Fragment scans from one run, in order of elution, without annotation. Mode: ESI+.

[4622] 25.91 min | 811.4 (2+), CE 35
737.0   100
736.4   79
680.1   72
1164.5   24
788.7   20
1165.5   20
722.6   18
681.1   16
787.8   12
666.6   11
793.5   11
1065.4   10
665.8   9
1066.5   8
1221.6   8
1166.6   8
727.7   7
1222.6   7
801.8   6
994.5   6
728.5   5
723.5   4
792.9   4
456.3   4
671.5   4
439.1   4
1223.6   3
308.3   3

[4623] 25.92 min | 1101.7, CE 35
665.3   100
647.3   33
1083.6   30
485.3   21
1043.5   19
607.4   9
891.6   8
486.2   7
892.4   6
632.3   6
391.2   5
339.2   5
504.1   5
970.4   4
536.3   3
514.2   3
834.3   3
1073.3   3
372.2   2
598.5   2
988.4   2

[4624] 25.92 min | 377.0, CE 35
309.0   100
308.0   30

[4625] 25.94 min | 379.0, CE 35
311.0   100
310.0   39

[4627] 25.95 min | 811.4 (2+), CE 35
736.8   100
680.2   52
737.5   27
788.3   20
722.9   16
1165.6   16
681.0   12
666.2   11
1164.6   10
1222.7   9
793.7   8
789.1   7
728.1   7
1066.5   5
667.0   5
1166.5   5
801.8   4
794.6   4
1065.6   4
723.7   4
1221.6   3
995.5   3
1067.5   3
1223.7   2
994.5   2
308.3   2

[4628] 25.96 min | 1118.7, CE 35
1070.1   100
1091.0   37
649.1   17
667.2   12

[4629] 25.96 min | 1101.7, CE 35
665.2   100
1083.6   39
647.3   36
485.3   25
1043.4   15
607.3   12
339.2   10
891.4   10
486.2   10
504.3   6
970.6   6
988.3   6
391.2   5
632.3   5
892.4   5
598.3   4
834.3   4
745.2   3
514.3   3
536.4   2
1073.5   2
875.5   2
1088.8   2

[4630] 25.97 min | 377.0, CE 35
309.0   100
308.1   38

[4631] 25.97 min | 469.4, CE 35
451.2   100
221.3   92
219.0   28
220.4   27
311.4   26
310.4   24
234.8   23
433.1   22
427.8   21
312.2   21
448.9   21
273.2   20
263.1   20
405.7   20
450.5   19
438.8   19
357.4   19
325.2   19
352.5   16
452.9   16
435.0   16
437.5   16
454.3   13
348.1   13
235.5   12
412.9   12
349.3   12
227.3   12

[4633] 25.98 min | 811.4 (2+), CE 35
736.7   100
680.6   30
737.5   28
788.3   21
680.0   18
1165.6   15
666.1   12
722.8   12
1164.5   11
1222.6   9
793.4   8
1166.5   7
1066.4   6
801.7   6
1065.5   5
728.2   5
723.6   5
789.1   4
1221.5   4
794.3   4
681.5   4
666.9   3
308.3   3
994.6   3
671.7   3
714.0   2
439.2   2
995.6   2

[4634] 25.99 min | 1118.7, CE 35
1100.5   100
681.4   43
751.5   43
973.4   42
649.2   41
952.5   36
808.9   32
868.4   28
670.6   23
1005.0   16
407.0   15

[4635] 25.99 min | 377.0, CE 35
309.0   100
308.1   40

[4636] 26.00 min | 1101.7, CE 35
665.2   100
1083.6   30
647.3   24
1043.4   22
485.2   19
607.2   11
891.4   11
486.2   9
339.3   7
970.5   7
892.4   5
988.4   5
514.3   4
598.4   4
745.4   3
504.4   3
1073.4   3
391.1   3
834.5   2
357.1   2
874.7   2
637.3   2
873.4   2

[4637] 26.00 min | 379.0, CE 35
311.0   100
310.1   41

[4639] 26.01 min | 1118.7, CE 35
812.5   100
1039.6   54
795.4   22
1081.0   18
651.2   8

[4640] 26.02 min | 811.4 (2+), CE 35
736.6   100
680.6   33
679.8   22
788.2   21
737.6   19
1165.5   14
722.7   13
1164.5   13
666.2   12
1222.6   7
1065.5   7
794.0   7
793.1   6
1066.5   5
1221.7   5
1166.4   4
802.0   4
994.3   3
789.0   3
727.8   3
723.6   3
728.6   3
671.9   2
538.3   2
995.5   2
666.9   2

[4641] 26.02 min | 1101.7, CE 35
665.3   100
1083.6   26
647.3   25
485.3   16
1043.4   15
607.4   8
339.2   7
892.4   6
970.6   6
486.3   5
891.4   5
598.4   4
988.3   4
1073.4   4
504.1   4
372.3   4
514.2   3
859.3   3
745.1   2
632.2   2
391.2   2

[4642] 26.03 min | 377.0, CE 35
309.0   100
308.0   30

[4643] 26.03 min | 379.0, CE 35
310.9   100
309.9   30

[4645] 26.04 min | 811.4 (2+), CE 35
737.0   100
680.1   52
736.3   47
788.3   20
722.7   15
666.1   14
681.0   14
1164.6   14
1165.6   14
793.9   8
1065.6   8
1221.6   7
802.1   6
789.1   6
793.1   6
1222.6   6
1166.7   6
727.8   5
1066.6   5
723.7   3
995.4   3
308.2   3
1223.6   3
666.9   3
456.1   3
994.5   3
728.6   2
1067.5   2

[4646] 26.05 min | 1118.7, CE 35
1060.5   100
881.4   24
1100.1   17
917.7   13
1091.2   13

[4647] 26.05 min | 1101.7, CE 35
665.3   100
647.2   33
1083.5   28
485.3   20
1043.4   19
607.3   8
486.3   7
970.5   7
891.4   6
339.3   5
504.3   5
834.5   4
892.5   4
514.5   3
536.3   3
632.5   3
637.3   3
988.6   3
745.4   3
859.4   2
1073.5   2

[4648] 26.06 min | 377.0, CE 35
309.1   100
308.0   31

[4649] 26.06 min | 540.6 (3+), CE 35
736.4   100
491.1   46
482.8   33
378.1   23
733.4   22
527.3   20
713.4   19
558.8   13
522.3   13
457.9   12
455.4   12
423.9   10
512.4   10
466.2   9
310.2   8
464.7   7
223.1   7
427.0   7
256.3   6
189.3   6
494.4   5
478.7   5
555.6   5
398.1   5
419.5   4
315.3   3
407.1   3
249.2   2

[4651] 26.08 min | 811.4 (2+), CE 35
736.6   100
680.1   46
788.2   18
737.4   17
681.0   15
1164.5   15
1165.6   13
723.1   10
793.8   9
666.5   8
1065.5   7
665.8   7
1222.5   6
801.8   6
1221.5   6
722.3   5
1166.6   5
727.8   4
1066.5   4
789.1   4
792.8   3
994.6   3
738.1   3
728.5   2
995.5   2
308.3   2
1223.6   2

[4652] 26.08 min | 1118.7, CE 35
486.5   100
751.2   77
750.5   34
649.3   18

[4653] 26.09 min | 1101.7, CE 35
665.4   100
647.3   35
1083.5   29
485.3   22
1043.4   21
607.4   11
891.4   9
892.4   8
486.3   6
970.4   6
339.2   6
504.3   5
664.7   4
988.5   4
745.2   4
1073.4   4
632.3   4
391.2   3
874.2   3
598.4   3
834.3   2
357.0   2
514.1   2
536.4   2

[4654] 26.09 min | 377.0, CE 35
309.0   100
308.0   28

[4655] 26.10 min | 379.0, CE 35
311.0   100
310.0   32

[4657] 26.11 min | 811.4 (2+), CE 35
736.7   100
680.6   45
737.5   28
722.9   18
788.3   17
1165.6   16
679.8   13
1164.5   10
666.2   10
793.6   9
728.1   9
1222.6   7
1066.5   6
995.4   5
667.0   5
789.0   5
1221.6   5
1166.6   4
994.4   3
1223.6   3
1065.4   3
801.8   3
1359.7   2

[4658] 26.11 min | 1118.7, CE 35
1099.2   100
670.4   56
896.4   45
1008.4   37
609.2   35
486.6   33
989.4   22

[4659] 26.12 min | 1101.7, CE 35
665.2   100
1083.7   29
647.3   26
1043.4   19
485.3   14
607.3   10
486.3   9
970.6   8
892.5   7
891.4   6
339.2   6
391.3   3
504.2   3
536.3   3
988.6   3
632.4   3
598.2   3
834.4   3
745.4   3
859.5   2
1073.5   2

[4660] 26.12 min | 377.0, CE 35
309.0   100
308.0   37

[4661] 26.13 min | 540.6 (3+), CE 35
736.7   100
491.5   13
525.9   7
680.3   7
498.3   5
523.1   5
509.7   4
529.1   4
1221.6   3
456.5   3
533.4   3
474.6   3
626.4   3
728.5   2
1048.2   2
519.9   2
813.9   2

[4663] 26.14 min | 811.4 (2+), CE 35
736.7   100
680.2   42
737.5   18
1165.5   15
788.2   12
1164.6   12
666.5   11
722.7   10
681.0   10
1222.6   7
793.2   6
1166.6   5
1065.5   5
788.9   5
665.9   4
1066.5   4
794.1   4
727.8   3
994.4   3
802.2   3
1223.7   3
1221.6   3
723.6   3
995.4   3
308.3   2

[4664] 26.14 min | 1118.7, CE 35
681.4   100
666.2   88
750.5   68

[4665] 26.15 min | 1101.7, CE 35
665.4   100
1083.6   35
647.3   27
1043.4   21
485.3   20
607.3   11
664.7   10
892.3   7
970.4   6
891.4   6
486.2   6
504.3   5
1073.6   4
339.2   4
632.2   4
988.5   3
598.4   3
514.2   3
745.3   3
619.4   3
391.3   3
535.4   2
875.2   2
372.2   2

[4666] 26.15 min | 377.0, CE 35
309.0   100
308.0   31

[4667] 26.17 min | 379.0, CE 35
310.9   100
309.9   31

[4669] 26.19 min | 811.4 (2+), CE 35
736.7   100
680.1   57
737.4   25
788.2   21
1165.6   15
681.0   15
666.2   15
722.7   12
1164.5   10
1065.5   7
793.1   7
728.1   6
1222.6   6
1221.6   5
1166.6   5
793.9   5
1066.5   4
723.4   4
789.0   4
667.0   4
801.7   4
994.3   3
308.3   3
1223.7   2
802.5   2
995.4   2
456.3   2
727.3   2

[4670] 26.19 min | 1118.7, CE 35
649.2   100
656.6   85
1090.7   78
663.7   77
442.0   49
612.4   37
1100.4   34
1039.2   31
495.1   28
1028.5   26
681.9   26

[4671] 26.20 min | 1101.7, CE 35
665.4   100
1083.5   29
647.4   26
485.3   24
1043.5   20
486.4   8
607.3   8
339.3   6
891.4   6
664.8   6
970.3   5
892.4   5
514.3   5
598.4   5
504.2   4
632.5   4
988.5   4
391.3   4
536.3   4
619.4   3
778.4   3
745.5   3
637.5   2
746.5   2
1073.5   2

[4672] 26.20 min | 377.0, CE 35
309.0   100
308.2   47

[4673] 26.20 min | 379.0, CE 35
311.0   100
310.1   41

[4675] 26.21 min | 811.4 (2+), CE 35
736.6   100
680.1   51
788.2   18
1164.5   15
737.5   15
722.8   13
1165.6   12
666.1   12
681.0   10
793.7   8
1065.5   6
1222.5   6
1221.6   5
802.1   5
1066.6   5
666.9   4
994.5   4
788.9   4
1166.6   4
792.9   3
727.7   3
728.5   3
308.2   2
1223.5   2
995.4   2
538.3   2

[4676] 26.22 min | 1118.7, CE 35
1000.7   100
841.6   69
702.8   65
955.7   46
840.6   34
863.0   33
692.3   33
464.0   29
553.4   14

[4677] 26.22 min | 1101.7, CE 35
665.2   100
1083.6   31
647.4   30
1043.4   19
485.3   19
607.3   7
891.4   7
892.5   6
486.3   6
988.4   6
970.5   5
598.3   5
372.2   4
504.2   4
632.4   4
339.3   4
514.4   4
834.3   3
745.4   3
873.5   2
391.2   2
1073.6   2
536.3   2
637.3   2

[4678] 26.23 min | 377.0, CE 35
309.0   100
308.0   30

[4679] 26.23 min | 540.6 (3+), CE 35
523.4   100
406.8   89
509.9   87
506.5   52
327.3   52
259.4   50
463.5   43
522.4   42
388.3   36
505.3   35
524.4   29
273.3   28
512.4   25
232.1   24
447.2   21
445.1   13
419.2   10
393.1   8

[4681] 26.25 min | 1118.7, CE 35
1085.0   100
1027.4   49
1031.5   9
649.1   8

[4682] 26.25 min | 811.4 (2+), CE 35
736.7   100
680.1   49
788.1   18
737.6   16
722.8   14
1165.6   13
1164.6   12
666.1   11
681.0   11
793.7   7
1065.5   7
1222.6   6
789.0   6
1221.6   6
1066.6   4
995.5   4
994.4   4
793.0   3
802.1   3
728.5   3
1166.7   3
727.7   2
308.1   2
667.0   2
456.2   2
794.5   2
1223.7   2
